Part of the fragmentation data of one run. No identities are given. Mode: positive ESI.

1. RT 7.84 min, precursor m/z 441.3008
strong (>30%): 441.303
medium (5-30%): 188.929 217.086 291.204 301.165 315.161 316.171 317.181 321.247 325.155 330.186 353.818 360.880 379.782 400.250 403.201 404.252 439.339

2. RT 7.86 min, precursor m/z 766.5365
strong (>30%): 297.212 313.284 568.464 586.477 591.505 592.508 593.515 604.488 605.482
medium (5-30%): 195.006 279.202 332.244 441.292 550.448 569.465 578.532 587.464 599.516

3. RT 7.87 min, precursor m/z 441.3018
strong (>30%): 441.299
medium (5-30%): 174.943 236.130 298.065 301.143 307.314 315.175 330.869 335.350 337.219 338.109 346.317 399.232 405.329 411.189 438.289 438.462 439.338

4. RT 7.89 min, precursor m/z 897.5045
strong (>30%): 270.997 583.255 893.481 895.497 897.507
medium (5-30%): 166.062 177.091 209.158 329.035 357.225 396.725 446.198 554.897 584.261 585.254 639.260 853.048 894.489

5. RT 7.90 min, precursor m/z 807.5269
strong (>30%): 805.514 807.529
medium (5-30%): 198.976 325.247 509.283 510.282 511.294 539.318 540.327 578.525 803.493
weak (<5%): 264.966 330.105 421.334 488.691 537.329 706.718 767.566

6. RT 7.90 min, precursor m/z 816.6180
strong (>30%): 184.077 185.077 798.597 814.601
medium (5-30%): 313.284 427.248 573.471 587.466 591.499 592.518 593.507 643.472 672.361 743.918 799.617 800.630 813.487 816.618

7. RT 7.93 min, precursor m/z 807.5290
strong (>30%): 805.508 807.526
medium (5-30%): 199.977 319.224 337.274 341.211 353.266 360.263 393.456 509.274 511.291 533.352 537.320 539.318 563.469 564.458 716.820 804.519

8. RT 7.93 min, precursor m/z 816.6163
strong (>30%): 184.077 798.604 814.607
medium (5-30%): 185.085 353.279 536.374 577.527 579.290 587.470 588.459 591.505 592.496 593.880 769.430 799.596 800.628 811.555 813.533

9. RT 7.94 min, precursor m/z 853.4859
strong (>30%): 313.282 583.262 850.556 853.485
medium (5-30%): 270.990 293.217 314.279 329.028 584.263 591.492 597.243 629.484 815.534 831.535 832.542 835.550 849.534 851.502

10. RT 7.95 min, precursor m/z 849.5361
strong (>30%): 313.282 535.291 583.251 831.531 849.544
medium (5-30%): 239.236 295.211 314.275 319.222 325.166 329.035 331.222 591.501 605.489 607.496 832.531 833.550 847.476

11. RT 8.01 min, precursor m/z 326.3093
strong (>30%): 326.309
medium (5-30%): 185.059 234.068 285.134 324.328
weak (<5%): 295.188 313.694

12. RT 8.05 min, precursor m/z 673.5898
strong (>30%): 348.290 349.293
medium (5-30%): 176.989 281.165 291.161 295.079 310.080 318.238 336.253 350.291 355.271 490.256 610.508 654.529 655.548 670.444 670.959 671.461

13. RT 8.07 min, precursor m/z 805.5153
strong (>30%): 313.280 563.476 805.517
medium (5-30%): 223.209 251.209 321.183 325.245 413.265 509.279 510.296 511.278 537.304 564.482 629.497 630.473 631.489 802.552 803.522

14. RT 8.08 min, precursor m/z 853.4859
strong (>30%): 583.260 851.471 853.482
medium (5-30%): 270.993 313.174 313.279 314.279 369.262 555.226 584.263 595.221 597.243 629.484 630.483 831.526 833.528 849.528 850.549

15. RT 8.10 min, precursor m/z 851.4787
strong (>30%): 313.279 583.259 847.516 849.540 851.471
medium (5-30%): 317.215 329.030 367.257 551.291 584.264 597.225 607.508 627.471 831.529 832.537 833.534 834.551 848.520

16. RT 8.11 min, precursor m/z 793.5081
strong (>30%): 198.981 313.279 539.288 793.516
medium (5-30%): 279.276 309.251 314.277 438.195 535.253 540.290 547.340 547.487 548.459 604.537 617.518 772.262 791.172 791.522

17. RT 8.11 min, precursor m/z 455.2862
strong (>30%): 455.288
medium (5-30%): 230.890 237.101 297.097 313.152 315.158 316.092 316.171 330.139 330.394 362.856 372.254 394.342 413.273 415.843 436.384 453.245 453.345

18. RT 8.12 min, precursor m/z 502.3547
strong (>30%): 502.352
medium (5-30%): 319.239 416.949 499.323 500.342
weak (<5%): 227.132 260.060 293.286 301.210 304.938 322.873 335.204 341.034 406.331 418.254 423.181 456.381 461.310

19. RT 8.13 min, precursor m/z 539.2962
strong (>30%): 269.112 313.277 496.301 497.303 535.480
medium (5-30%): 177.091 233.094 239.236 265.049 275.984 291.200 292.211 363.221 431.085 436.276 508.604 516.078 537.349

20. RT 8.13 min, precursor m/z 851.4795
strong (>30%): 583.255 847.526 849.545 851.473
medium (5-30%): 313.182 313.282 314.283 353.264 369.266 551.277 577.234 584.264 589.489 597.241 605.478 629.488 831.533 848.530

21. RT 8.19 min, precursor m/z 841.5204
strong (>30%): 615.495 616.504 617.484 618.489 839.507
medium (5-30%): 198.978 305.212 313.285 377.268 583.251 601.479 619.489 655.539 778.522 827.505 837.563 838.593 841.514

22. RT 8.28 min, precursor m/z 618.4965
strong (>30%): 291.204 331.959 393.972 413.983 476.001 478.000 540.005 558.028 616.440
medium (5-30%): 233.152 303.126 329.966 351.958 360.275 456.011 530.426 540.984 597.385

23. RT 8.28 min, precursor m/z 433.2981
strong (>30%): 433.297
medium (5-30%): 232.121 247.144 310.204 319.723 349.229 379.260 387.322 400.767 401.271 409.759 410.257 410.763 411.733 412.211 413.247 418.773 431.314

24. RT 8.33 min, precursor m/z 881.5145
strong (>30%): 881.513
medium (5-30%): 329.035 583.258 584.266 625.271 879.506
weak (<5%): 270.990 301.216 330.049 343.229 585.256 586.261 623.246 626.265 742.580 833.537 877.480 878.492

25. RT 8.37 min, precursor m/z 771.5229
strong (>30%): 577.529 769.525 771.522
medium (5-30%): 184.132 195.006 254.254 306.197 335.267 415.226 441.253 578.523 589.517 599.503 600.513 640.505 722.943 752.531
weak (<5%): 347.231

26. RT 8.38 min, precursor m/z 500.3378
strong (>30%): 500.343
medium (5-30%): 243.067 322.871 341.223 373.190 381.274 407.295 418.251 421.831 443.348 444.315 453.341 455.251 455.358 456.316 469.161 497.335 498.344

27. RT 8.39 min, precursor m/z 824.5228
strong (>30%): 313.284 314.280 577.513 644.445 824.523
medium (5-30%): 263.236 317.210 338.284 346.245 353.274 401.250 539.286 540.304 541.275 578.503 631.507 645.443 803.520

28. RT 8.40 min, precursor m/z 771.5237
strong (>30%): 769.527 771.529
medium (5-30%): 195.009 577.518 578.525 599.509 600.533 622.474 624.497 640.479 641.482
weak (<5%): 339.294 489.263 579.532 603.538 604.474 768.526 769.089

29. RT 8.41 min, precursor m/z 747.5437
strong (>30%): 575.508 577.524 729.534
medium (5-30%): 292.230 293.222 310.243 311.240 328.252 346.263 440.270 441.265 564.476 576.519 578.525 711.531 730.544 731.543 747.542

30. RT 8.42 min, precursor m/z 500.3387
strong (>30%): 500.337
weak (<5%): 213.104 223.139 258.029 288.199 289.250 315.163 319.273 365.240 377.302 379.260 420.820 433.285 456.301 459.273 462.365 497.282 498.249

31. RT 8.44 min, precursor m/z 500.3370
strong (>30%): 500.340
medium (5-30%): 456.329
weak (<5%): 197.005 211.099 240.035 256.107 285.166 286.114 291.204 320.151 349.181 360.868 399.269 457.319 458.317 495.776 497.421 498.382

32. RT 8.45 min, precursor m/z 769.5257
strong (>30%): 769.530
medium (5-30%): 577.523 640.480
weak (<5%): 195.007 198.978 353.231 407.372 464.321 525.282 578.527 580.462 599.513 622.472 623.478 641.482 642.480 751.514 752.529

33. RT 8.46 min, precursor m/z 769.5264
strong (>30%): 769.527
medium (5-30%): 195.008 577.524 640.490
weak (<5%): 173.966 441.235 562.444 578.529 580.458 599.512 600.508 605.458 622.478 641.488 751.521 766.509 767.428 767.547

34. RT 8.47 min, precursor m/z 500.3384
strong (>30%): 500.339
weak (<5%): 193.088 249.157 274.123 284.177 297.218 302.893 307.247 316.171 329.190 377.277 383.081 407.244 423.364 425.255 437.260 456.327 497.296

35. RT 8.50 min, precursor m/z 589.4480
strong (>30%): 587.434 589.447
medium (5-30%): 291.201 292.195 310.271 313.276 317.211 319.230 321.233 335.212 571.432 572.436 586.429
weak (<5%): 283.264 293.212 501.399 569.417 572.284

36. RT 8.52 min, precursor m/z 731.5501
strong (>30%): 294.246 312.260 330.270 442.285 566.484 584.493 713.539 714.543 731.548
medium (5-30%): 214.079 295.242 331.275 423.291 548.467 567.494 585.502 695.531 715.545

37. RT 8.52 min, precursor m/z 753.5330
strong (>30%): 753.534
medium (5-30%): 578.531 606.482 624.486
weak (<5%): 248.252 311.249 313.273 315.265 398.276 577.526 579.540 607.484 625.489 626.489 680.230 735.511 743.953 751.471

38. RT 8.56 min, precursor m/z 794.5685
strong (>30%): 324.259 325.244 596.494 614.506 632.514
medium (5-30%): 198.978 289.220 306.247 307.233 326.245 342.271 360.280 578.490 579.482 615.517 633.515 634.530 791.513

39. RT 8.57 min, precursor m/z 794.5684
strong (>30%): 325.243 342.268 632.515
medium (5-30%): 272.261 306.250 307.238 324.257 326.248 360.281 361.278 596.496 597.496 614.507 615.509 633.519 634.514 791.507 792.508

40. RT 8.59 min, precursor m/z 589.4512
strong (>30%): 587.437 589.448
medium (5-30%): 291.198 319.229 320.234 571.441 572.446
weak (<5%): 292.200 317.232 321.243 335.226 337.242 338.243 501.470 507.254 574.450 585.408 586.430

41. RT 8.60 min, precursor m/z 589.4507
strong (>30%): 587.432 589.449
medium (5-30%): 291.197 319.230 320.228 571.437
weak (<5%): 285.188 289.184 292.195 318.260 321.238 335.226 338.246 569.430 572.447 573.459 586.431 587.141

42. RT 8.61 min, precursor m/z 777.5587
strong (>30%): 307.237 324.256 342.267 434.266 470.276 471.306 518.466 578.483 603.539 606.500 614.502 618.508 741.514 742.550 759.551 760.553 775.530 777.556

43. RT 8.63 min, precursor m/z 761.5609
strong (>30%): 306.249 307.233 308.239 324.257 342.274 360.282 436.279 454.283 591.513 596.492 725.530 743.551 744.555 761.564
medium (5-30%): 279.235 455.290 518.462 614.498

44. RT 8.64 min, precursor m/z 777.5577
strong (>30%): 195.006 279.240 307.236 308.242 324.252 342.269 360.283 434.267 470.281 505.328 596.485 603.543 614.487 741.535 742.525 759.556 775.528 777.558

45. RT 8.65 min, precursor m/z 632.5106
strong (>30%): 182.105 227.233 257.128 306.276 322.173 325.132 333.204 335.209 343.291 382.203 396.167 468.306 549.878 556.460 569.467 585.351 629.436 630.492

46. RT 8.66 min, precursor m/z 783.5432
strong (>30%): 783.544
medium (5-30%): 654.500
weak (<5%): 489.272 576.476 577.473 592.503 594.479 595.476 613.484 614.487 618.485 636.492 637.493 655.501 656.504 737.525 765.521 766.540

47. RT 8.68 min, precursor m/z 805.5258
strong (>30%): 805.525
medium (5-30%): 216.028 234.041 313.278 317.245 325.235 358.230 631.495 676.468 783.534 787.505 801.530 802.527 803.547
weak (<5%): 192.038 392.256 497.316 620.401

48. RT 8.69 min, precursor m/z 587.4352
strong (>30%): 587.434
medium (5-30%): 291.199 292.197 319.230
weak (<5%): 268.809 272.258 278.248 320.226 335.222 377.277 455.279 520.286 529.458 561.055 568.500 571.436 572.448 585.422

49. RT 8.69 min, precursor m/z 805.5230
strong (>30%): 805.529
medium (5-30%): 216.026 234.038 787.513
weak (<5%): 184.081 192.033 215.053 400.237 429.248 497.315 553.354 632.507 667.406 677.498 692.622 788.610 801.510 802.561

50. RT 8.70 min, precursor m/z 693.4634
strong (>30%): 691.493 693.463
medium (5-30%): 122.103 191.109 277.107 281.315 291.193 352.166 408.157 437.213 447.208 505.362 549.340 644.339 675.616 689.523 690.510 691.943

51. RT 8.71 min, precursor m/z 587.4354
strong (>30%): 587.435
medium (5-30%): 291.197 319.231 320.234
weak (<5%): 289.187 292.200 304.237 307.202 317.204 331.159 452.278 543.404 550.481 568.502 571.435 581.040 584.421 585.418

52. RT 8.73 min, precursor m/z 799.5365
strong (>30%): 799.531
medium (5-30%): 184.076 195.010 249.116 316.217 325.246 337.233 360.245 529.355 595.470 596.492 627.473 628.471 636.491 654.494 781.526 795.500 797.589

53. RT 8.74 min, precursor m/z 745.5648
strong (>30%): 308.262 326.277 344.283 456.298 580.504 598.508 727.555 745.557
medium (5-30%): 214.076 272.262 309.259 310.250 575.521 577.521 581.506 599.515 728.557 729.552

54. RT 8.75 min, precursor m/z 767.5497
strong (>30%): 767.549
medium (5-30%): 620.488 638.504 639.512
weak (<5%): 195.006 280.255 308.251 360.278 437.275 455.287 457.303 577.521 592.510 598.508 621.497 745.559 750.550 765.516

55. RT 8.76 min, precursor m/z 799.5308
strong (>30%): 799.535
medium (5-30%): 184.079 195.006 629.483
weak (<5%): 329.318 361.183 513.258 594.471 616.428 625.458 628.899 636.483 674.324 680.097 713.537 796.557 796.848 797.482

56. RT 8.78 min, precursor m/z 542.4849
strong (>30%): 268.231 296.265 506.465 507.458 524.468
medium (5-30%): 250.222 251.210 269.229 278.253 287.252 297.265 313.282 314.269 497.296 508.463 525.476 539.329 540.431

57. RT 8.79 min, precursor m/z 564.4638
strong (>30%): 564.466
medium (5-30%): 177.091 178.090 193.123 194.119 223.127 225.143 265.184 295.193 296.196 297.204 339.246 368.250 413.292 414.298 415.301 457.348 561.404

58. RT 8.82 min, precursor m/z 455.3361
strong (>30%): 301.138 413.270
medium (5-30%): 303.149 315.175 329.137 389.345 393.292 399.230 407.353 408.789 410.182 411.267 411.409 414.281 415.299 452.400 453.264 453.366

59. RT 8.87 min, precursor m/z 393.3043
strong (>30%): 149.027 393.302
medium (5-30%): 281.175
weak (<5%): 148.881 150.027 152.116 167.041 177.099 190.061 203.136 240.925 282.185 282.342 361.219 390.221 390.299 391.266

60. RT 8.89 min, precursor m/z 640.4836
strong (>30%): 640.483
weak (<5%): 219.101 266.254 279.223 343.239 344.244 353.241 368.241 369.235 375.249 439.691 529.428 578.484 579.474 580.465 622.480 623.464 638.496

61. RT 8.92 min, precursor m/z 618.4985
strong (>30%): 310.242 311.228 319.228 615.465 616.472
medium (5-30%): 272.267 292.242 293.219 312.231 320.231 328.252 346.260 540.011 546.460 582.472 583.483 600.491 601.490

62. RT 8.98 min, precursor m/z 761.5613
strong (>30%): 214.078 306.252 307.231 322.277 324.253 340.296 342.264 454.287 594.516 741.574 743.551 744.553 759.565 761.557
medium (5-30%): 343.276 360.277 595.501 614.516

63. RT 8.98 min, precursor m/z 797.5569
strong (>30%): 797.557
medium (5-30%): 668.506 793.519 794.508 795.517
weak (<5%): 198.976 298.175 382.271 397.017 482.314 490.270 517.324 523.286 606.043 653.514 669.506 742.059 779.537

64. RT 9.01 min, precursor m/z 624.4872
strong (>30%): 622.036 624.488
weak (<5%): 248.926 269.976 292.923 352.252 373.978 393.977 415.969 455.993 476.000 477.999 540.013 541.005 558.020 606.479 607.482 622.487

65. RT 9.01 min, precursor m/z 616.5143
strong (>30%): 319.229 320.232 326.279 598.511
medium (5-30%): 272.264 273.269 280.268 292.234 310.244 311.234 321.235 356.281 540.032 580.509 581.509 599.498 613.435 614.451

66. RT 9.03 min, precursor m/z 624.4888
strong (>30%): 624.489
medium (5-30%): 622.036
weak (<5%): 245.939 267.942 287.955 331.956 393.968 411.982 455.994 457.998 476.005 477.994 540.010 558.021 606.479 607.475 621.461 622.509

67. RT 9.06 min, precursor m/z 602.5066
strong (>30%): 272.264 294.248 312.259 330.269 566.485 584.494
medium (5-30%): 234.223 273.271 295.242 313.265 331.272 356.287 386.292 548.467 549.463 567.485 568.491 585.496

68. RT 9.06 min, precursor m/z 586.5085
strong (>30%): 296.264 550.490
medium (5-30%): 278.250 279.246 297.267 307.189 314.267 551.484 552.486 568.496 569.504 586.500
weak (<5%): 243.216 294.244 298.258 315.280 386.290 584.497

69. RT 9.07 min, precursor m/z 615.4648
strong (>30%): 319.229 615.468
medium (5-30%): 613.432
weak (<5%): 56.937 222.150 283.266 291.159 292.200 294.236 320.219 322.253 326.273 330.267 357.184 415.362 564.458 571.440 612.423

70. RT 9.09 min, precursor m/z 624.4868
strong (>30%): 622.037 624.486
medium (5-30%): 351.963 455.994 540.011
weak (<5%): 243.942 269.945 289.944 290.926 329.964 331.960 352.961 393.969 413.990 415.975 475.991 477.991 558.030

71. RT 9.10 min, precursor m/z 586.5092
strong (>30%): 278.254 296.264 550.492 568.498
medium (5-30%): 206.173 219.243 272.111 272.279 276.227 279.245 291.193 297.259 332.204 333.200 402.344 551.486 569.497 586.504

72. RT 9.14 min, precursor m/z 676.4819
strong (>30%): 358.237 676.480
medium (5-30%): 303.232 316.231 317.218 325.239 359.236 382.230 400.253 401.245 532.631 614.513 658.465 673.498 674.505
weak (<5%): 264.116 301.198 594.482

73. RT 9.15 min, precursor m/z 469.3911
strong (>30%): 237.111 270.253 297.229 425.347 426.294 427.295 428.271 438.088 449.327 467.230 467.368

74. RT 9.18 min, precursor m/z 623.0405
strong (>30%): 540.010 558.017 623.042
medium (5-30%): 254.925 267.950 269.943 289.944 309.946 331.961 374.015 393.977 411.987 413.973 456.002 457.996 475.999 477.990 541.022

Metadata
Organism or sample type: Cyanobacteria
Instrument: microTOF LC
Preparation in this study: Crude extracts and 75% and 100% MeOH fractions after C8 chromatography; analysed by LC-MS on a microTOF LC instrument.
Study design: Extracts of freshwater cyanobacteria strains from a culture collection were profiled by LC-MS. Crude extracts and selected fractions (75% and 100% MeOH) after C8 chromatography were analysed. No explicit comparison is designed.
Sample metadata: material: culture extract; method: microTOF LC; setting: freshwater
Dataset: Freshwater Cyanobacteria Crudes and Fractions University of Hawaii at Manoa
Accession: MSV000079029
